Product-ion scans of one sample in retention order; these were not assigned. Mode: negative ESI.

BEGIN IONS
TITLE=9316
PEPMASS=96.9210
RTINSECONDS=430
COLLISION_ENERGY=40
78.9580 17
80.0711 8
96.9212 100
END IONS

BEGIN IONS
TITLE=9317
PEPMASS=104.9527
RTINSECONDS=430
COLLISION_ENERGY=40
66.0390 100
66.4999 96
END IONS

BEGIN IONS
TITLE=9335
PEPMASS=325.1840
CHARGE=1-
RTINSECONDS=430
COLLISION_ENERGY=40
61.9871 16
92.9272 29
94.9236 6
119.9462 16
121.9429 7
146.9649 5
150.8879 2
178.9303 2
183.0110 34
184.0177 3
210.8402 2
268.8012 4
325.1845 100
END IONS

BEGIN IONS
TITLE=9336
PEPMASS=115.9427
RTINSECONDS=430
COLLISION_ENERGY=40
99.9247 100
100.9248 11
END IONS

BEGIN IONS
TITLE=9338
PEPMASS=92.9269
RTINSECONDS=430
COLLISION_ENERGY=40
92.9004 1
92.9269 100
92.9476 2
END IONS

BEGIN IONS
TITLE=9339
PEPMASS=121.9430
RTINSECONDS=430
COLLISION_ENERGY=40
61.9872 100
63.9913 3
121.9432 5
END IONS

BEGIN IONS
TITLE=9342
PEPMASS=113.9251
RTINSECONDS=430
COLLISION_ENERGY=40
97.9302 10
99.9247 100
99.9485 2
113.9251 34
END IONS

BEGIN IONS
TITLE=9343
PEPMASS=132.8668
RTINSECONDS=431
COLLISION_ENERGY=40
97.9299 2
99.9244 17
100.9327 17
101.9333 2
115.9196 100
115.9493 2
116.9196 16
117.9188 2
118.9003 1
132.8667 30
END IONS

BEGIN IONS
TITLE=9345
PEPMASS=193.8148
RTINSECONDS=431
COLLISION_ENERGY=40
61.9871 1
158.8458 10
160.8412 100
160.8896 2
193.8150 4
END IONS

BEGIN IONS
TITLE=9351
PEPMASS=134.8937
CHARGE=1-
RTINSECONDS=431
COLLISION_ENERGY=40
61.9872 1
99.9246 4
134.8936 100
END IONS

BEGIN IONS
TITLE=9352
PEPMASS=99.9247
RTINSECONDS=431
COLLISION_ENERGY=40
83.9300 1
99.9247 100
END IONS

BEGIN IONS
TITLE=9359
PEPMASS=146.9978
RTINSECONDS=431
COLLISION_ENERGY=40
61.9872 100
END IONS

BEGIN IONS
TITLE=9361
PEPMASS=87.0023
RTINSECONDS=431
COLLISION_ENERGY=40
50.9514 1
71.0124 2
73.9393 2
87.0023 100
END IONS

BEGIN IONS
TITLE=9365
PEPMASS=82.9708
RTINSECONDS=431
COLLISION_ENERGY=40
82.9529 100
83.0231 29
END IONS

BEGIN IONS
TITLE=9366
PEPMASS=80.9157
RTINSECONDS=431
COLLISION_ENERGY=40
80.9157 100
END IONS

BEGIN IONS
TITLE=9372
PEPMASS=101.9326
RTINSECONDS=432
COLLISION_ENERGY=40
61.9872 11
74.9611 8
99.9252 6
101.9341 100
END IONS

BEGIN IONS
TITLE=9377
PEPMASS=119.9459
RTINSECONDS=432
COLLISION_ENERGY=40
61.9873 100
119.9460 3
END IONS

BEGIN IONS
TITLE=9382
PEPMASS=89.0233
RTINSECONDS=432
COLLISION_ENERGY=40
89.0233 100
END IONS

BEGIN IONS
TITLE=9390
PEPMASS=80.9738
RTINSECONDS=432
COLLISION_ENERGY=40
80.9157 100
80.9371 1
END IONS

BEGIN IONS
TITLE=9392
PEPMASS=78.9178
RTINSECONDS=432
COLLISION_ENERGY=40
78.9178 100
END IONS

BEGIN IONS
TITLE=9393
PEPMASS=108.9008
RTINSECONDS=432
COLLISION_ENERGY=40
69.9497 12
80.1396 12
108.9010 100
END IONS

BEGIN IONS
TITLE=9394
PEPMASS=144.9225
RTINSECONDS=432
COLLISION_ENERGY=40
61.9872 100
100.9328 2
115.9192 2
END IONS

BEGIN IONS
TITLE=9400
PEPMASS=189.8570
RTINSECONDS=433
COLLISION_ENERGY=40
61.9873 25
115.9196 3
132.9206 4
143.8644 100
145.8621 17
161.8742 11
189.8579 13
END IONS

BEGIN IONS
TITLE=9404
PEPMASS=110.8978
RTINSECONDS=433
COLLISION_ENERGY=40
68.9945 23
75.9053 12
110.8982 100
END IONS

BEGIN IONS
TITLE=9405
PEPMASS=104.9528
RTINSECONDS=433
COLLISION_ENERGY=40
83.4842 100
END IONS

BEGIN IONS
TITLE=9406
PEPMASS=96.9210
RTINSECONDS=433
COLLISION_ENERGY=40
70.3591 5
78.9576 14
96.9210 100
END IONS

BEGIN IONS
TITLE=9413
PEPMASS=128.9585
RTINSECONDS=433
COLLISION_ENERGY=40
53.6021 2
61.9873 100
98.9390 3
113.9252 23
END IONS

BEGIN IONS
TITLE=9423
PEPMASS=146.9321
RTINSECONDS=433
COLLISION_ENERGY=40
61.9873 100
END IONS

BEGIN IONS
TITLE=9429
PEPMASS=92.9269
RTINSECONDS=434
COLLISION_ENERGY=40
92.9057 1
92.9269 100
92.9501 1
92.9534 1
END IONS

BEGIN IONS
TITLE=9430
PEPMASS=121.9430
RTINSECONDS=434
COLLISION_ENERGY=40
61.9872 100
63.9916 3
94.0294 1
121.9428 5
END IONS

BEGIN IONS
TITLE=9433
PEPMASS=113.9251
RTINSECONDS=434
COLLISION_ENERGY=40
97.9302 11
99.9012 1
99.9247 100
113.9251 33
END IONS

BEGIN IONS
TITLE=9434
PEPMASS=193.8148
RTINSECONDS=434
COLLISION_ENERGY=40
158.8459 10
160.8413 100
193.8152 4
END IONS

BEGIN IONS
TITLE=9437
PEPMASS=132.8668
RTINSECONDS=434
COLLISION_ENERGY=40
92.0242 1
97.9298 2
99.9246 18
100.9327 17
101.9331 2
115.9196 100
116.9197 14
117.9187 2
118.9000 1
132.8668 34
END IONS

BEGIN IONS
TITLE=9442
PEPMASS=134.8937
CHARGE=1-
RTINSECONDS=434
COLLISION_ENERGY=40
61.9873 2
78.9175 1
99.9247 5
134.8937 100
END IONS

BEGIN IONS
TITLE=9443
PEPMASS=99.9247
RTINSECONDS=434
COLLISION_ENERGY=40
83.9301 1
99.9247 100
END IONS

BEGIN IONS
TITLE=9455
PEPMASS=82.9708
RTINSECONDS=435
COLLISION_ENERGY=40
82.9531 100
END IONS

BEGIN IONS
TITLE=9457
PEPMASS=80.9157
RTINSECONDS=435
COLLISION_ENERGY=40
80.8929 1
80.9157 100
80.9378 1
END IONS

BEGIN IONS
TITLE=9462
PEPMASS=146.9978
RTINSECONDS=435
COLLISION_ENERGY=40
61.9872 100
END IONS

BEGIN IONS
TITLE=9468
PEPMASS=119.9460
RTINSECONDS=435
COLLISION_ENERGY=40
61.9873 100
119.9456 3
END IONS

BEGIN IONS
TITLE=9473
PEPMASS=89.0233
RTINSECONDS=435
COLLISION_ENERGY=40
53.3617 3
57.5562 3
71.0133 4
89.0232 100
END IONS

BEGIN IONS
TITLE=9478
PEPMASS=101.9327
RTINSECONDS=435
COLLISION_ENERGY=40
61.9872 14
74.9607 14
101.9340 100
END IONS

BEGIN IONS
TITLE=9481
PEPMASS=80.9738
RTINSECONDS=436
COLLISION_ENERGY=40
80.9157 100
END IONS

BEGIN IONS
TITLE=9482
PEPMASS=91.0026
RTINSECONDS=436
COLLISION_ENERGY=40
65.9770 80
72.8852 100
75.0013 91
END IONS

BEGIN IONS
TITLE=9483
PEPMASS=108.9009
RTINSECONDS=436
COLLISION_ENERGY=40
60.1384 10
108.9011 100
END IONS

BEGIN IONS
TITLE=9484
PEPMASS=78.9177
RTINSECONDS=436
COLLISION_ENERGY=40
78.9177 100
END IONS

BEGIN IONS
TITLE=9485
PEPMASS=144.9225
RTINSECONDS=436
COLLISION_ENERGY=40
61.9872 100
100.9327 2
115.9191 2
END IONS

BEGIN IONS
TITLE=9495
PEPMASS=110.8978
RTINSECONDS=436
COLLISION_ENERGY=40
68.9947 30
80.0817 12
110.8979 100
END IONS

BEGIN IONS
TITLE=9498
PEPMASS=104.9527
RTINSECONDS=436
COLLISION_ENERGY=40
50.8910 92
68.4282 83
74.5693 100
87.7930 94
END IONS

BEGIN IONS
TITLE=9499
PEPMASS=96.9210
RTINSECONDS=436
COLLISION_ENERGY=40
78.9579 11
81.9309 5
96.9211 100
END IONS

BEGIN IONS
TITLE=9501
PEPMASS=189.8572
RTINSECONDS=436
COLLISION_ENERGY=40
59.0908 3
61.9872 27
115.9197 2
121.9420 2
143.8643 100
143.8850 2
144.8654 4
145.8613 15
161.8747 12
189.8583 13
END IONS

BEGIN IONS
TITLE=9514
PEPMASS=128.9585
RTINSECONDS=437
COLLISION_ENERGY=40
61.9212 4
61.9872 100
63.4367 3
113.9250 25
END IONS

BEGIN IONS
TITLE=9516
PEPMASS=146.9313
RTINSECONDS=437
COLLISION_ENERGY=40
61.9873 100
END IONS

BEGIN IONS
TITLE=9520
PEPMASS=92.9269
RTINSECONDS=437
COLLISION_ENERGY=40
92.9054 1
92.9269 100
END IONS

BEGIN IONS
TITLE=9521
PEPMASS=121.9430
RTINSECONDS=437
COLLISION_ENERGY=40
61.9873 100
63.9915 2
121.9431 4
END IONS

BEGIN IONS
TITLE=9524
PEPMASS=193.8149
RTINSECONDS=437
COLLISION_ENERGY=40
158.8458 10
160.8413 100
193.8152 4
END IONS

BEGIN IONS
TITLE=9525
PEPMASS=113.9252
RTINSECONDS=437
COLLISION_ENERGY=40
97.9302 10
99.9247 100
113.9252 35
END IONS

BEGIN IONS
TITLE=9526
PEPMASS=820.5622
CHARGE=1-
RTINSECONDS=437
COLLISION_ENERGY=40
61.9873 12
78.9579 7
122.8434 1
146.9654 2
168.0420 2
224.0672 2
281.2482 100
282.2517 15
303.0983 4
506.3232 2
770.5697 38
771.5797 15
END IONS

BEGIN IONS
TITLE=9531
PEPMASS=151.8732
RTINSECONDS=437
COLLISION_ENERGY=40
78.9177 5
92.9269 33
94.9240 72
118.8988 10
151.8733 100
END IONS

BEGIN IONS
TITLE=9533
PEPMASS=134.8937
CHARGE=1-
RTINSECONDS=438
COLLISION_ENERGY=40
61.9872 3
78.9173 1
99.9246 4
134.8936 100
END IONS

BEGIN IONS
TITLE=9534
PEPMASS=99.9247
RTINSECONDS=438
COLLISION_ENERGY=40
50.9911 1
99.9246 100
END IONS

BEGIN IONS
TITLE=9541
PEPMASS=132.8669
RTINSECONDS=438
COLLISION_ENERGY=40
97.9305 1
99.9246 22
100.9325 15
101.9326 2
115.9196 100
115.9492 3
116.9196 11
117.9191 3
118.8994 2
132.8668 24
END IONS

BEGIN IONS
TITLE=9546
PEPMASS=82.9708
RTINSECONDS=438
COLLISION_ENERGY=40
82.9527 100
END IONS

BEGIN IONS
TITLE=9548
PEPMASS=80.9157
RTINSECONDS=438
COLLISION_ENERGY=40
80.8944 1
80.9157 100
80.9387 1
END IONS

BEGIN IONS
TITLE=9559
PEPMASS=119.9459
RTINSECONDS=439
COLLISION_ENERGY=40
61.9872 100
119.9460 3
END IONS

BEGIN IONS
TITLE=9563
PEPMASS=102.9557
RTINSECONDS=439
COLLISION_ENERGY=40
102.9299 100
END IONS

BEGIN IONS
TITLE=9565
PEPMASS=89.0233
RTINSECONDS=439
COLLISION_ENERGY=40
58.8655 4
89.0232 100
END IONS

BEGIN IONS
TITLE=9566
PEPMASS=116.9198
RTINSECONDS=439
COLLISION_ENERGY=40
99.9247 100
100.9248 47
101.9231 11
END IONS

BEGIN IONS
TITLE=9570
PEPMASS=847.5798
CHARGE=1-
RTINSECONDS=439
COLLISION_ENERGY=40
61.9872 100
62.9848 1
74.9016 1
78.9576 1
239.1611 1
281.2484 2
420.4994 1
735.2462 1
END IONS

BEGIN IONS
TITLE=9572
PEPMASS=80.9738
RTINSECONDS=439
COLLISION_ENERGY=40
80.9157 100
80.9387 1
END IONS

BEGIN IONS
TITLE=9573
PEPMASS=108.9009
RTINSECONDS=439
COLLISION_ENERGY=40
59.4332 11
75.0586 9
101.7669 9
108.9003 100
END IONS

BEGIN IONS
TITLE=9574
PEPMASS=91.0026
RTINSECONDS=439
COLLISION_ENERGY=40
69.1921 76
85.9361 71
85.9572 100
END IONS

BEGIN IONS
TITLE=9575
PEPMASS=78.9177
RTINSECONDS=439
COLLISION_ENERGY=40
78.9178 100
78.9395 1
END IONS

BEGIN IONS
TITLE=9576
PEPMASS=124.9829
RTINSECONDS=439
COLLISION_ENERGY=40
61.9874 100
73.3760 20
77.3939 18
80.9158 31
81.7553 18
122.0244 22
END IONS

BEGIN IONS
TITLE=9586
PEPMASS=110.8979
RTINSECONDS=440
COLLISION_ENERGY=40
75.8822 18
95.8864 15
110.8986 100
END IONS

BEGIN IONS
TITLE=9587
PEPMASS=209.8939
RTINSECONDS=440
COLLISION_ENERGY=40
61.9872 100
174.8392 1
END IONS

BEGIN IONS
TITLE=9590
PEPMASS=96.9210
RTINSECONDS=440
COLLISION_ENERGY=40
54.6097 15
78.9580 22
96.9221 100
END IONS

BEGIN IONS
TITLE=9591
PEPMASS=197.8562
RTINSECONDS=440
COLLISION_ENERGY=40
160.8413 30
162.8383 100
163.8387 2
164.8353 19
END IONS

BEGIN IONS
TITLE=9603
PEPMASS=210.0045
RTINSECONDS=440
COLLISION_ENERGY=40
61.9872 100
174.8390 2
END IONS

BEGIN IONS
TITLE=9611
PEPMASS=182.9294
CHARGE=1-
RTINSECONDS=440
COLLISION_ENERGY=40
61.9872 100
182.9295 57
END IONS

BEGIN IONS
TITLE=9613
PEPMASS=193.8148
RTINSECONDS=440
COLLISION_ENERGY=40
61.9872 4
158.8458 10
160.8413 100
164.9633 1
193.8150 5
END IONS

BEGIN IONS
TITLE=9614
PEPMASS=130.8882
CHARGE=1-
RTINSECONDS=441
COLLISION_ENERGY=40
115.9197 1
130.8883 100
END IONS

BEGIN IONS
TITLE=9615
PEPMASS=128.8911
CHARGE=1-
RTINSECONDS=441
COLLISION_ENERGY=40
128.8562 1
128.8633 1
128.8911 100
128.9287 1
128.9359 1
END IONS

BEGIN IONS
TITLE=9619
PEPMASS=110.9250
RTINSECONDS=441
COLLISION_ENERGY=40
68.9946 2
110.9248 100
END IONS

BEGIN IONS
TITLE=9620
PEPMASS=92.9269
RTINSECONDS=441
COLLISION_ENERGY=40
60.4683 3
62.0008 2
74.6740 3
92.9268 100
END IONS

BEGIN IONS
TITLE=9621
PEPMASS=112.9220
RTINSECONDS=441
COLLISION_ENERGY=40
97.9299 3
112.9221 100
END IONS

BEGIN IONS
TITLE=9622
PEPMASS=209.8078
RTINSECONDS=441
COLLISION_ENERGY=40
61.9872 100
END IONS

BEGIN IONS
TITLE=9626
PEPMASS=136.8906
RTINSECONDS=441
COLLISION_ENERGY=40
61.9872 2
94.9300 28
110.9250 100
136.8911 29
END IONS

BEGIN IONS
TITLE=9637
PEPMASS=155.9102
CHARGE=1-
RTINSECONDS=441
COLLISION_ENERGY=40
61.9873 100
155.9103 64
END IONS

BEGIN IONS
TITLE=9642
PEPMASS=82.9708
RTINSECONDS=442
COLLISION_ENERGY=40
52.8220 100
80.1319 99
END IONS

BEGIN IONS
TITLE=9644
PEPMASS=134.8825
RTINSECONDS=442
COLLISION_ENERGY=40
99.9247 100
100.9247 13
END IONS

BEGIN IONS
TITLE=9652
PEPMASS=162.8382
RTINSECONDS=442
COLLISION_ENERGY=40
61.9873 1
135.0045 1
162.8383 100
END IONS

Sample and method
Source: Homo sapiens
Acquired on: Thermo Q Exactive HF-X Orbitrap
This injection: material: gastric cancer cells; strain: SNU-668 Erastin-resistant; genotype: non-targeting control shRNA; method: negative ion mode; sample source: NC5; treatment: Control
Dataset: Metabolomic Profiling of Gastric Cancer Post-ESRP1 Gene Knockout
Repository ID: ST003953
